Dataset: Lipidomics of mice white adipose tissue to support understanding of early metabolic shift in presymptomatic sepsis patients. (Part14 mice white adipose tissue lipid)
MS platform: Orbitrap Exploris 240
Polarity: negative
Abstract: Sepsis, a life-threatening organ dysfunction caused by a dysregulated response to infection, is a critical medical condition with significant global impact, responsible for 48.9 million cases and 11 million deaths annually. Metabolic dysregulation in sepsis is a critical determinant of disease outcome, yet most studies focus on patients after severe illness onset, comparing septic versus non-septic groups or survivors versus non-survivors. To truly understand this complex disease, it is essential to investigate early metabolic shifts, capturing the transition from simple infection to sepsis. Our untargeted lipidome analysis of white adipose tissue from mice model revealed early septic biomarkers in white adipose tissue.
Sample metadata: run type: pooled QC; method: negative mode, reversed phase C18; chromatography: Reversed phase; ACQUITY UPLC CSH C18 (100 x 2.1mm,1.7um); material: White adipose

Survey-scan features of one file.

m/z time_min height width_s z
878.126 6.68 1.5e6 6 1
881.211 6.68 8.9e5 9 1
297.047 6.68 8.3e5 18 1
240.059 6.68 5.5e5 12 1
241.056 6.68 4.0e5 13 -
224.027 6.68 3.6e5 11 -
867.188 6.68 3.2e5 16 1
671.099 6.68 3.1e5 2 -
225.025 6.68 2.9e5 10 -
967.174 6.69 1.2e6 7 1
1095.218 6.69 6.5e5 5 1
371.066 6.69 6.0e5 7 1
387.097 6.69 4.2e5 10 1
1070.113 6.70 5.0e5 7 1
877.523 6.70 4.9e5 9 1
1081.148 6.70 4.7e5 7 1
1080.144 6.70 4.3e5 9 -
737.537 6.70 3.2e5 8 1
1043.171 6.70 2.9e5 9 -
762.469 6.70 2.9e5 9 1
815.552 6.71 8.2e5 9 1
966.104 6.74 1.6e6 28 1
963.079 6.74 1.6e6 7 -
826.560 6.74 6.5e5 10 1
971.099 6.74 3.1e5 16 -
727.108 6.75 3.0e6 7 1
909.550 6.75 9.2e5 6 1
933.127 6.76 1.9e6 8 1
932.131 6.76 1.1e6 13 -
944.020 6.76 5.1e5 7 1
853.136 6.76 4.2e5 6 1
962.079 6.77 1.9e6 6 -
952.051 6.77 1.7e6 7 1
964.077 6.77 1.3e6 6 1
942.025 6.77 3.9e5 7 1
880.153 6.77 3.4e5 5 1
738.507 6.80 9.9e5 7 1
918.548 6.81 4.3e5 8 1
931.131 6.82 1.7e6 13 -
956.150 6.82 1.3e6 10 1
898.152 6.82 1.1e6 22 1
970.100 6.82 6.9e5 18 -
960.071 6.82 6.4e5 23 1
1036.098 6.82 3.8e5 18 1
1040.077 6.83 1.4e6 10 1
929.132 6.84 1.5e6 13 1
983.049 6.84 3.1e5 7 1
1009.143 6.85 2.9e6 14 1
1038.078 6.86 1.8e6 12 1
750.529 6.86 9.4e5 8 1
1020.019 6.87 1.8e6 7 1
1018.021 6.87 1.4e6 7 1
958.072 6.87 1.0e6 23 1
956.071 6.87 7.8e5 22 1
720.497 6.94 6.3e5 24 1
782.637 6.97 1.3e6 9 1
876.575 6.97 8.0e5 13 1
1083.150 6.97 4.6e5 13 1
967.173 6.98 7.6e5 15 1
1026.068 6.98 5.8e5 16 1
788.545 6.98 3.4e5 9 1
1094.037 6.98 3.3e5 12 1
877.124 6.99 9.9e5 20 1
1102.067 6.99 6.7e5 11 1
221.842 6.99 4.7e5 25 -
1112.096 6.99 4.1e5 11 1
892.085 6.99 3.0e5 22 -
205.840 7.00 3.8e5 20 -
1081.165 7.02 3.4e5 16 1
834.529 7.03 2.2e6 9 1
219.845 7.05 6.6e5 24 -
894.087 7.08 3.0e5 32 1
886.060 7.14 1.1e6 8 1
906.502 7.14 5.4e5 8 1
974.489 7.14 2.9e5 8 1
888.059 7.15 1.5e6 8 1
930.199 7.15 5.6e5 8 1
920.163 7.15 4.9e5 10 1
572.490 7.15 3.4e5 6 1
863.162 7.16 2.1e6 7 1
815.232 7.16 1.0e6 7 1
844.531 7.16 9.1e5 8 1
732.497 7.16 6.5e5 7 1
956.104 7.16 4.4e5 8 1
766.515 7.16 3.3e5 8 1
914.151 7.16 2.9e5 8 -
999.129 7.16 2.9e5 15 1
859.198 7.17 8.4e5 8 1
931.144 7.17 4.4e5 12 1
901.245 7.17 3.2e5 8 -
853.135 7.17 3.1e5 8 -
817.158 7.18 2.9e6 8 1
727.108 7.18 1.4e6 9 1
855.136 7.18 3.5e5 8 1
854.140 7.19 3.5e5 8 -
952.052 7.20 3.5e5 10 1
803.104 7.21 1.0e6 11 1
904.123 7.22 3.8e5 12 -
1038.080 7.22 3.4e5 7 1
953.536 7.23 4.5e5 7 1
1010.140 7.23 3.3e5 8 1
963.078 7.23 3.3e5 8 1
1015.507 7.23 2.9e5 7 1
801.126 7.24 3.8e5 8 1
297.047 7.28 1.5e6 8 -
298.047 7.28 3.1e5 15 -
371.066 7.29 1.0e6 16 1
976.132 7.29 9.1e5 10 1
1027.231 7.29 6.0e5 7 1
956.517 7.29 5.7e5 9 1
816.531 7.29 3.8e5 9 1
445.084 7.29 3.3e5 16 -
945.202 7.29 3.2e5 7 1
1096.219 7.29 3.0e5 8 1
894.547 7.30 1.1e6 9 1
221.025 7.30 5.3e5 13 -
889.251 7.31 3.3e5 7 1
1024.504 7.31 3.2e5 9 1
962.533 7.31 3.0e5 8 1
803.196 7.32 1.7e6 10 -
804.197 7.32 1.4e6 9 1
670.481 7.32 9.0e5 12 1
760.513 7.32 3.0e5 11 1
210.950 7.33 6.1e5 14 -
256.955 7.33 5.3e5 14 -
871.184 7.33 3.4e5 10 1
493.242 7.33 3.0e5 13 -
968.174 7.34 5.0e5 9 -
967.174 7.34 4.8e5 9 -
249.978 7.35 9.7e5 7 -
235.926 7.35 9.2e5 4 -
239.949 7.35 5.2e5 9 -
225.897 7.35 5.1e5 10 -
217.865 7.35 3.4e5 10 -
299.002 7.35 2.9e5 12 -
205.840 7.36 3.0e5 12 -
215.868 7.38 4.1e5 11 -
207.837 7.38 3.8e5 10 -
221.842 7.38 3.7e5 13 -
219.845 7.39 6.0e5 14 -
746.512 7.39 4.7e5 8 -
720.497 7.40 5.8e5 13 1
1043.172 7.42 3.3e5 18 1
915.029 7.44 3.9e5 8 1
912.029 7.46 7.0e5 7 1
960.050 7.47 2.0e6 7 1
968.085 7.47 1.8e6 9 1
958.052 7.47 1.5e6 7 1
920.082 7.47 1.1e6 7 1
749.580 7.47 9.5e5 8 1
747.516 7.47 8.6e5 8 -
859.184 7.48 1.1e6 10 1
952.181 7.48 7.2e5 10 -
892.173 7.48 6.7e5 8 -
203.074 7.48 4.5e5 12 -
858.187 7.48 3.7e5 9 -
945.073 7.48 3.6e5 16 1
795.140 7.48 2.8e5 4 -
653.087 7.49 1.5e6 8 -
811.127 7.49 8.3e5 5 1
946.157 7.49 6.6e5 8 -
861.548 7.49 6.3e5 5 1
855.133 7.49 5.8e5 9 -
1002.092 7.49 3.4e5 4 -
1001.094 7.49 3.1e5 7 -
201.071 7.49 3.1e5 6 -
674.097 7.49 3.0e5 8 -
788.523 7.51 2.7e6 8 1
671.100 7.51 1.2e6 6 -
944.021 7.51 6.3e5 9 -
982.088 7.51 6.2e5 8 1
862.183 7.51 5.9e5 9 -
946.018 7.51 4.2e5 7 -
920.562 7.51 3.9e5 8 -
748.519 7.51 3.7e5 8 -
1000.089 7.51 3.1e5 7 -
880.153 7.51 3.0e5 8 1
894.157 7.52 2.4e6 9 -
729.108 7.52 2.3e6 9 -
951.179 7.52 1.8e6 11 -
930.113 7.52 1.5e6 8 1
654.086 7.52 1.1e6 7 1
955.120 7.52 1.1e6 10 1
580.496 7.52 9.8e5 6 1
804.105 7.52 6.5e5 6 1
942.021 7.52 4.9e5 8 1
521.083 7.52 3.3e5 10 -
889.108 7.52 3.2e5 6 -
744.562 7.52 3.1e5 5 -
568.089 7.52 3.0e5 5 -
810.527 7.53 2.0e6 9 1
203.087 7.53 1.4e6 10 -
861.183 7.54 9.9e5 10 -
673.099 7.54 5.0e5 7 -
887.109 7.54 3.6e5 9 -
895.156 7.55 1.7e6 9 -
962.083 7.55 1.3e6 7 1
952.050 7.55 1.3e6 10 1
953.120 7.55 1.2e6 10 1
672.101 7.55 6.7e5 9 -
853.134 7.55 6.0e5 7 1
567.087 7.55 4.9e5 8 -
945.019 7.55 4.4e5 9 -
863.177 7.55 3.7e5 12 -
939.103 7.55 3.5e5 11 -
957.120 7.55 3.4e5 10 -
856.133 7.55 3.2e5 5 -
730.107 7.56 1.2e6 8 1
655.067 7.56 4.0e5 6 -
834.565 7.57 6.2e5 8 -
792.532 7.58 7.6e5 11 -
931.155 7.58 3.3e5 7 -
685.151 7.59 1.0e6 7 1
967.173 7.59 4.8e5 9 1
870.547 7.60 1.8e6 10 1
878.119 7.60 5.7e5 4 1
1000.504 7.60 5.3e5 11 -
835.570 7.60 3.4e5 8 -
1062.476 7.60 3.1e5 10 -
794.530 7.60 3.0e5 11 1
932.517 7.61 9.7e5 10 1
641.106 7.61 9.6e5 7 1
938.535 7.61 4.9e5 12 -
857.119 7.61 3.8e5 6 -
854.522 7.61 3.2e5 12 1
793.534 7.61 3.1e5 12 -
593.122 7.63 2.8e6 9 1
757.191 7.63 1.6e6 7 1
445.084 7.63 1.2e6 8 1
1013.088 7.63 3.2e5 4 1
871.184 7.64 2.8e6 6 -
829.194 7.64 1.3e6 8 1
952.097 7.64 8.6e5 8 -
828.197 7.64 3.1e5 7 -
505.051 7.65 1.4e6 7 1
847.086 7.65 6.9e5 8 -
848.088 7.65 6.2e5 7 -
849.084 7.65 5.7e5 8 1
942.068 7.65 4.9e5 9 1
668.216 7.65 3.5e5 5 -
858.118 7.65 3.5e5 8 -
836.542 7.65 3.4e5 9 1
1001.509 7.65 3.3e5 12 -
373.045 7.65 3.1e5 9 -
669.214 7.65 3.0e5 5 -
658.482 7.65 3.0e5 10 -
901.119 7.66 9.1e5 8 -
916.166 7.66 6.6e5 7 1
972.100 7.66 3.3e5 8 1
820.189 7.67 2.0e6 7 1
872.185 7.67 1.9e6 6 -
900.119 7.67 9.2e5 9 -
890.090 7.67 9.1e5 8 1
944.067 7.67 5.7e5 7 -
832.192 7.67 4.0e5 7 -
917.090 7.67 3.5e5 5 -
915.090 7.67 3.0e5 7 1
919.102 7.67 2.9e5 5 1
688.492 7.68 6.8e5 7 1
708.497 7.72 7.9e5 8 1
967.103 7.73 4.8e5 12 -
219.845 7.75 4.8e5 15 -
210.950 7.75 4.7e5 16 -
206.973 7.76 2.2e6 22 -
221.842 7.76 3.0e5 15 -
966.103 7.77 6.5e5 13 -
976.132 7.78 4.5e5 14 -
867.086 7.78 3.6e5 9 1
862.092 7.79 2.9e6 8 1
854.061 7.79 2.5e6 9 1
852.063 7.79 2.3e6 9 1
872.119 7.79 1.3e6 8 1
844.032 7.79 5.9e5 9 1
842.034 7.79 4.5e5 9 1
939.160 7.81 9.0e5 8 1
866.087 7.81 7.4e5 9 -
912.074 7.81 2.9e5 9 1
734.536 7.81 2.8e5 9 1
786.529 7.82 1.3e6 10 1
878.138 7.82 3.5e5 8 -
803.105 7.83 2.4e6 12 1
923.077 7.83 1.3e6 9 -
1028.048 7.83 1.0e6 8 1
815.176 7.83 8.3e5 8 1
896.563 7.83 7.5e5 11 1
929.131 7.83 6.3e5 9 1
958.533 7.83 3.9e5 12 1
820.153 7.83 3.0e5 6 1
1007.148 7.84 1.7e6 9 1
898.187 7.84 7.2e5 8 1
903.156 7.84 7.2e5 8 1
897.188 7.84 7.0e5 9 -
956.150 7.84 4.8e5 6 1
1020.017 7.84 3.9e5 9 1
932.102 7.86 1.6e6 8 -
924.075 7.86 1.6e6 8 1
1038.077 7.86 9.5e5 8 1
1011.131 7.86 7.0e5 8 1
896.189 7.86 6.5e5 8 -
958.062 7.86 5.2e5 12 1
806.495 7.86 4.2e5 7 1
933.105 7.87 1.6e6 8 1
922.076 7.87 1.6e6 9 -
960.052 7.87 6.3e5 8 1
969.095 7.87 4.7e5 14 -
970.085 7.87 4.4e5 7 -
1018.019 7.87 3.4e5 8 1
221.025 7.89 3.5e5 17 -
764.545 7.90 3.0e5 5 1
715.511 7.93 3.9e5 7 -
877.125 7.94 5.6e5 10 -
995.198 7.94 2.8e5 3 -
896.153 7.95 1.9e6 8 1
969.168 7.95 4.1e5 10 -
1044.178 7.96 7.8e5 7 1
1043.177 7.96 7.1e5 8 -
865.161 7.96 6.9e5 16 -
1069.066 7.96 5.7e5 7 1
746.513 7.96 5.6e5 9 -
1055.041 7.96 3.4e5 5 -
1119.135 7.96 3.2e5 4 -
1034.155 7.96 3.2e5 3 1
1054.153 7.97 7.2e5 28 1
1147.094 7.97 4.0e5 4 -
288.936 7.97 3.9e5 6 -
1072.064 7.97 3.2e5 3 -
1047.173 7.97 3.0e5 5 -
898.149 7.98 4.3e5 5 -
879.123 7.98 4.3e5 10 -
1057.042 7.98 3.7e5 4 -
946.202 8.00 2.8e6 10 -
971.222 8.00 2.2e6 10 -
1035.089 8.00 1.6e6 14 1
952.133 8.00 1.6e6 7 -
1068.063 8.00 8.0e5 10 -
958.119 8.00 5.4e5 8 -
998.123 8.00 5.0e5 8 -
1090.104 8.00 4.9e5 12 -
1085.128 8.00 4.9e5 12 -
1071.178 8.00 4.8e5 9 1
871.550 8.00 4.0e5 5 -
836.581 8.00 3.9e5 6 -
863.163 8.01 1.1e6 16 1
976.233 8.01 9.4e5 7 -
315.057 8.01 5.7e5 10 -
987.211 8.01 5.4e5 8 1
760.170 8.01 4.1e5 4 -
372.901 8.01 3.0e5 6 -
732.176 8.01 3.0e5 8 -
203.087 8.02 2.7e6 11 -
299.043 8.02 2.1e6 8 1
729.177 8.02 1.6e6 8 1
967.173 8.02 6.2e5 8 1
238.063 8.02 6.1e5 8 -
1093.103 8.02 5.1e5 10 -
696.496 8.02 4.2e5 8 -
371.066 8.02 3.8e5 7 -
866.161 8.02 3.7e5 14 -
579.070 8.03 3.0e6 8 -
952.362 8.03 2.4e6 8 1
1019.221 8.03 1.9e6 9 -
671.120 8.03 1.3e6 5 1
957.119 8.03 9.7e5 9 -
464.114 8.03 9.4e5 6 -
1006.154 8.03 8.4e5 10 -
1005.153 8.03 7.7e5 10 -
995.125 8.03 7.5e5 7 1
237.813 8.03 7.0e5 9 -
1091.105 8.03 6.4e5 12 -
238.312 8.03 6.2e5 7 -
1063.229 8.03 5.5e5 9 -
1073.179 8.03 5.5e5 5 -
655.159 8.03 5.4e5 10 -
1028.159 8.03 4.8e5 6 -
237.805 8.03 4.8e5 8 -
759.170 8.03 4.5e5 5 -
1086.128 8.03 4.5e5 10 -
932.518 8.03 4.4e5 10 -
238.305 8.03 4.2e5 7 -
1012.232 8.03 4.1e5 6 -
238.055 8.03 4.0e5 10 -
243.053 8.03 3.9e5 8 -
238.561 8.03 3.2e5 7 -
741.160 8.04 2.7e6 8 1
1020.222 8.04 2.1e6 9 -
972.221 8.04 1.2e6 10 1
997.123 8.04 1.1e6 10 -
317.072 8.04 9.3e5 8 -
985.212 8.04 7.3e5 6 1
870.546 8.04 5.8e5 12 -
999.123 8.04 5.8e5 6 -
597.079 8.04 4.0e5 6 -
1102.133 8.04 3.9e5 12 1
447.063 8.04 3.0e5 4 -
581.068 8.05 1.3e6 6 1
788.165 8.05 6.5e5 8 -
227.493 8.05 4.4e5 14 -
595.124 8.05 4.2e5 17 -
670.119 8.06 1.6e6 7 -
580.071 8.06 1.5e6 7 -
